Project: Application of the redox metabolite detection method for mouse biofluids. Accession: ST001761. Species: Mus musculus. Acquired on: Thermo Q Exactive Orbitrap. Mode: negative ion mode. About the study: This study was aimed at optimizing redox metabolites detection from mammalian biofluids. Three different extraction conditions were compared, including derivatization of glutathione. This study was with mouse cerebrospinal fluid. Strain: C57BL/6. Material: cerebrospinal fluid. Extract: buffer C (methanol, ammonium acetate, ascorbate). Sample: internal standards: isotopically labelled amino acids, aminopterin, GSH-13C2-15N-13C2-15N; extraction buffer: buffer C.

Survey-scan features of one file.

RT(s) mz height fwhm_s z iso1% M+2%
615 869.073 3.3e4 24 - - -
615 355.052 2.8e4 34 - - -
615 346.046 2.6e4 11 - - -
615 153.092 2.4e4 9 - - -
615 223.076 2.4e4 9 - - -
615 297.002 2.2e4 7 - - -
615 631.034 2.0e4 21 - - -
615 656.065 1.9e4 18 - - -
615 359.003 1.8e4 4 - - -
617 421.024 1.1e5 13 1 24 33
617 313.004 7.3e4 36 - - -
617 360.973 4.8e4 27 - - -
617 149.009 4.1e4 37 - - -
617 374.988 3.3e4 8 - - -
617 179.989 3.2e4 17 - - -
617 464.989 2.6e4 11 - - -
617 242.221 2.6e4 9 - - -
617 341.073 2.5e4 23 - - -
617 251.004 2.5e4 8 - - -
617 439.034 2.5e4 15 - - -
617 144.030 2.4e4 22 - - -
620 228.997 1.6e5 12 - - -
620 396.960 1.3e5 6 - - -
620 96.977 1.1e5 9 - - -
620 263.017 8.5e4 31 - - -
620 372.971 4.8e4 19 - - -
620 151.001 4.7e4 28 - - -
620 231.000 4.5e4 16 - - -
620 417.052 3.9e4 17 - - -
620 154.999 3.8e4 60 - - -
620 105.936 3.8e4 42 - - -
620 116.080 3.6e4 24 - - -
620 379.033 3.4e4 16 - - -
620 293.013 3.3e4 29 - - -
620 657.016 2.7e4 9 - - -
620 125.024 2.6e4 31 - - -
620 212.002 2.5e4 22 - - -
620 486.024 2.4e4 20 - - -
620 228.967 2.4e4 26 - - -
620 233.191 2.3e4 9 - - -
